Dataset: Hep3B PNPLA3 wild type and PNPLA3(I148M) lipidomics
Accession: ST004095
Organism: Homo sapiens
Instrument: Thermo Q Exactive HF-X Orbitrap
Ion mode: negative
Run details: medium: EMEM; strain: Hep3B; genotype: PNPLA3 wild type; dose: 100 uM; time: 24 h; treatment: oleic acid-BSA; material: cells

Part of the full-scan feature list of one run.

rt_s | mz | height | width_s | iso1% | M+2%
40 | 212.8814 | 4.6e4 | 31 | - | -
45 | 210.8836 | 6.9e4 | 35 | - | -
48 | 380.0822 | 4.9e4 | 5 | - | -
52 | 384.9352 | 3.9e5 | 5 | 4 | -
52 | 452.9225 | 2.4e5 | 7 | 7 | -
52 | 328.9794 | 2.4e5 | 7 | 14 | 9
52 | 520.9099 | 2.3e5 | 7 | 9 | -
52 | 588.8974 | 1.9e5 | 8 | 7 | -
52 | 226.9656 | 1.8e5 | 7 | 14 | 15
52 | 242.9433 | 1.5e5 | 13 | - | -
52 | 724.8727 | 1.1e5 | 7 | - | -
52 | 332.9218 | 8.5e4 | 5 | - | -
52 | 312.0949 | 8.4e4 | 11 | 15 | -
52 | 294.9532 | 8.2e4 | 6 | - | -
52 | 264.9343 | 7.5e4 | 4 | - | -
52 | 362.9408 | 6.2e4 | 8 | - | -
52 | 310.9309 | 6.0e4 | 12 | - | -
52 | 604.8717 | 5.8e4 | 8 | - | -
52 | 369.0435 | 4.4e4 | 7 | - | -
52 | 231.9918 | 4.4e4 | 5 | - | -
52 | 536.8843 | 4.2e4 | 8 | - | -
52 | 468.8965 | 4.2e4 | 6 | - | -
52 | 298.9429 | 4.1e4 | 7 | - | -
53 | 656.8850 | 1.3e5 | 8 | 13 | -
53 | 202.9284 | 8.5e4 | 6 | - | -
53 | 792.8602 | 7.1e4 | 7 | - | -
53 | 860.8480 | 4.4e4 | 7 | - | -
54 | 244.9079 | 3.5e5 | 9 | 8 | 99
54 | 248.9020 | 1.1e5 | 10 | - | -
56 | 222.8778 | 8.8e4 | 11 | - | -
56 | 335.1289 | 6.1e4 | 7 | 22 | -
56 | 220.8770 | 5.9e4 | 12 | - | -
56 | 219.8782 | 5.3e4 | 11 | - | -
56 | 216.8791 | 5.1e4 | 10 | - | -
56 | 593.1302 | 4.1e4 | 5 | - | -
56 | 257.0819 | 4.0e4 | 7 | - | -
57 | 227.0710 | 3.5e5 | 7 | 15 | -
57 | 543.0730 | 1.3e5 | 7 | 28 | -
57 | 351.1238 | 9.4e4 | 6 | 26 | -
57 | 623.2440 | 5.2e4 | 7 | 55 | -
57 | 514.8926 | 4.3e4 | 17 | - | -
58 | 411.1600 | 2.8e5 | 10 | 28 | 6
58 | 242.1759 | 2.4e5 | 8 | 12 | -
58 | 447.1341 | 2.3e5 | 6 | 22 | 11
58 | 419.1111 | 1.2e5 | 10 | 24 | -
58 | 517.2019 | 1.2e5 | 8 | 38 | -
58 | 211.0971 | 9.2e4 | 8 | 10 | -
58 | 333.1131 | 8.6e4 | 11 | 31 | -
58 | 525.1528 | 8.1e4 | 10 | 32 | -
59 | 329.2332 | 4.4e4 | 11 | - | -
60 | 285.0769 | 4.5e4 | 10 | - | -
62 | 295.1549 | 9.6e4 | 10 | 16 | -
62 | 213.0553 | 5.2e4 | 13 | 17 | -
65 | 353.2333 | 4.4e4 | 10 | 26 | -
66 | 423.1635 | 9.0e4 | 9 | 20 | -
67 | 210.8836 | 1.7e5 | 13 | - | -
67 | 212.8814 | 1.3e5 | 12 | - | -
67 | 224.8031 | 4.8e4 | 19 | - | -
68 | 293.1758 | 4.1e5 | 10 | 21 | 3
69 | 239.0670 | 5.4e4 | 5 | - | -
70 | 239.1286 | 3.6e5 | 9 | 14 | -
70 | 297.1528 | 2.2e5 | 7 | 19 | -
70 | 236.1051 | 9.4e4 | 9 | - | -
70 | 221.1544 | 6.2e4 | 9 | 19 | -
70 | 308.1503 | 4.6e4 | 9 | 29 | -
73 | 242.0820 | 1.0e5 | 9 | 16 | -
74 | 387.2865 | 1.8e5 | 8 | 21 | -
74 | 308.0751 | 5.9e4 | 9 | 17 | -
76 | 309.1741 | 4.1e5 | 7 | 15 | 2
78 | 293.1395 | 4.9e4 | 12 | 21 | -
80 | 388.1554 | 2.0e5 | 11 | 28 | -
80 | 267.1437 | 5.1e4 | 6 | - | -
81 | 353.2003 | 2.1e5 | 9 | 18 | 4
82 | 502.1484 | 9.3e4 | 12 | 28 | -
84 | 397.2264 | 1.1e5 | 9 | 23 | -
85 | 441.2526 | 5.2e4 | 10 | - | -
88 | 325.1842 | 3.0e5 | 17 | 20 | 7
89 | 315.2538 | 6.0e4 | 18 | - | -
91 | 279.1636 | 5.1e4 | 8 | - | -
91 | 233.1544 | 4.5e4 | 10 | 18 | -
94 | 498.2626 | 8.7e4 | 7 | 27 | -
96 | 555.2727 | 2.9e5 | 6 | 29 | 7
98 | 353.2004 | 3.2e5 | 7 | 18 | 4
98 | 346.1448 | 7.2e4 | 11 | 25 | -
98 | 415.3177 | 6.0e4 | 8 | 28 | -
98 | 221.1543 | 4.9e4 | 9 | 17 | -
103 | 397.2264 | 1.8e5 | 6 | 20 | 5
103 | 433.1807 | 1.1e5 | 14 | 33 | -
105 | 512.2992 | 1.5e5 | 8 | 25 | 6
105 | 441.2525 | 9.3e4 | 6 | 22 | -
105 | 391.2854 | 1.4e5 | 12 | 25 | -
106 | 339.1997 | 1.6e5 | 22 | 23 | 6
106 | 485.2788 | 6.0e4 | 6 | 18 | -
106 | 612.3306 | 5.8e4 | 12 | 42 | -
106 | 437.2907 | 5.2e4 | 8 | 33 | -
109 | 524.2781 | 3.7e5 | 7 | 27 | 6
111 | 250.1446 | 1.0e5 | 10 | 16 | -
112 | 588.3307 | 1.3e5 | 13 | 31 | -
114 | 450.2625 | 1.3e5 | 10 | 20 | -
115 | 564.3305 | 1.0e5 | 17 | 34 | -
115 | 478.2941 | 5.5e4 | 10 | 28 | -
117 | 552.2730 | 6.8e4 | 7 | 22 | -
118 | 476.2781 | 8.7e4 | 8 | 28 | -
120 | 526.2936 | 4.2e4 | 7 | 35 | -
123 | 528.2731 | 5.1e4 | 7 | 28 | -
124 | 483.2728 | 7.4e4 | 7 | 24 | -
125 | 264.1605 | 1.2e5 | 18 | - | -
125 | 614.3460 | 4.2e4 | 11 | 29 | -
126 | 526.3149 | 1.4e5 | 10 | 27 | -
128 | 243.1963 | 4.2e4 | 7 | - | -
129 | 337.2054 | 1.6e5 | 6 | 15 | -
133 | 502.2939 | 4.6e4 | 7 | 25 | -
135 | 552.3305 | 6.2e4 | 10 | 31 | -
138 | 590.3464 | 6.1e4 | 17 | - | -
141 | 381.2315 | 1.2e5 | 7 | 22 | -
148 | 473.2822 | 2.3e5 | 6 | 29 | -
150 | 425.2575 | 1.0e5 | 5 | - | -
150 | 444.3329 | 4.2e4 | 5 | - | -
152 | 744.2925 | 5.3e4 | 7 | - | -
153 | 255.2329 | 8.7e4 | 13 | - | -
153 | 469.2835 | 5.7e4 | 6 | - | -
153 | 540.5629 | 5.2e4 | 5 | - | -
154 | 214.4626 | 1.0e5 | 25 | - | -
154 | 676.3050 | 8.1e4 | 8 | - | -
154 | 1035.6628 | 6.1e4 | 6 | - | -
155 | 608.3178 | 2.4e5 | 10 | 44 | -
155 | 299.9188 | 2.1e5 | 21 | - | -
155 | 376.0673 | 5.3e4 | 30 | - | -
155 | 540.1001 | 5.0e4 | 10 | - | -
156 | 207.0882 | 5.8e4 | 21 | - | -
156 | 670.2888 | 5.5e4 | 13 | - | -
156 | 340.2027 | 5.2e4 | 11 | - | -
156 | 544.0095 | 4.3e4 | 8 | - | -
156 | 536.6880 | 4.2e4 | 9 | - | -
156 | 302.8299 | 4.2e4 | 12 | - | -
157 | 275.0761 | 1.0e5 | 35 | - | -
157 | 515.2624 | 9.5e4 | 13 | 36 | -
157 | 520.2654 | 9.0e4 | 7 | - | -
158 | 271.0158 | 2.4e5 | 26 | - | -
158 | 321.2102 | 1.3e5 | 5 | - | -
158 | 447.2749 | 6.3e4 | 9 | - | -
158 | 344.9787 | 5.0e4 | 20 | - | -
159 | 249.9634 | 1.6e5 | 26 | 24 | -
159 | 401.0823 | 5.8e4 | 16 | - | -
159 | 368.9613 | 4.0e4 | 15 | - | -
161 | 232.9862 | 2.2e5 | 26 | - | -
161 | 214.4591 | 1.2e5 | 13 | - | -
161 | 264.9343 | 5.1e4 | 21 | - | -
161 | 407.1689 | 4.4e4 | 17 | - | -
161 | 212.9787 | 3.5e5 | 27 | - | -
161 | 441.2465 | 1.1e5 | 13 | 35 | -
161 | 269.2121 | 4.7e4 | 16 | - | -
162 | 641.3773 | 2.7e5 | 9 | 28 | -
162 | 512.3625 | 8.6e4 | 9 | - | -
162 | 634.3334 | 7.3e4 | 13 | - | -
162 | 703.3484 | 5.4e4 | 7 | - | -
162 | 1101.7813 | 5.3e4 | 5 | - | -
162 | 373.2592 | 5.1e4 | 16 | - | -
162 | 359.0707 | 4.7e4 | 23 | - | -
162 | 311.2226 | 4.5e4 | 23 | - | -
163 | 709.3650 | 7.3e4 | 9 | - | -
163 | 442.2782 | 4.7e4 | 9 | - | -
164 | 573.3371 | 8.9e4 | 9 | - | -
164 | 210.9686 | 7.8e4 | 67 | - | -
164 | 256.9549 | 4.4e4 | 24 | - | -
165 | 288.2927 | 6.0e4 | 9 | - | -
165 | 302.8324 | 4.4e4 | 7 | - | -
166 | 553.3250 | 1.5e5 | 5 | - | -
166 | 348.9538 | 5.4e4 | 27 | - | -
166 | 1006.6862 | 5.3e4 | 9 | - | -
166 | 401.0823 | 4.7e4 | 11 | - | -
166 | 263.0648 | 4.2e4 | 9 | - | -
167 | 546.2814 | 9.9e4 | 8 | - | -
167 | 301.0998 | 4.3e4 | 5 | - | -
169 | 384.9350 | 9.5e4 | 30 | - | -
169 | 281.2486 | 5.6e4 | 20 | - | -
170 | 491.2623 | 1.8e5 | 12 | - | -
170 | 423.2751 | 8.1e4 | 13 | - | -
172 | 413.2464 | 4.6e4 | 7 | - | -
174 | 480.3106 | 4.8e4 | 9 | - | -
175 | 681.2964 | 4.2e4 | 9 | 42 | -
176 | 301.2171 | 4.5e4 | 11 | - | -
178 | 467.2624 | 4.1e4 | 8 | 34 | -
182 | 524.3356 | 1.9e5 | 12 | 31 | -
186 | 436.2832 | 1.5e5 | 8 | 21 | -
187 | 599.3203 | 1.4e5 | 6 | 36 | 8
190 | 526.3514 | 1.5e5 | 13 | 28 | 5
191 | 494.3252 | 5.6e4 | 12 | 29 | -
192 | 438.2990 | 6.9e4 | 8 | 19 | -
195 | 271.2279 | 1.5e5 | 8 | 19 | -
196 | 466.2937 | 1.8e5 | 7 | 26 | -
197 | 462.2990 | 4.6e4 | 9 | 25 | -
199 | 580.3620 | 5.2e4 | 13 | 45 | -
199 | 552.3671 | 4.7e4 | 13 | 36 | -
208 | 327.2329 | 1.1e5 | 10 | 20 | -
210 | 297.2433 | 5.3e4 | 11 | 22 | -
216 | 212.9104 | 5.8e4 | 78 | - | -
220 | 368.9614 | 7.3e4 | 20 | - | -
220 | 384.9352 | 2.5e5 | 23 | - | -
220 | 253.2171 | 1.5e5 | 12 | 25 | -
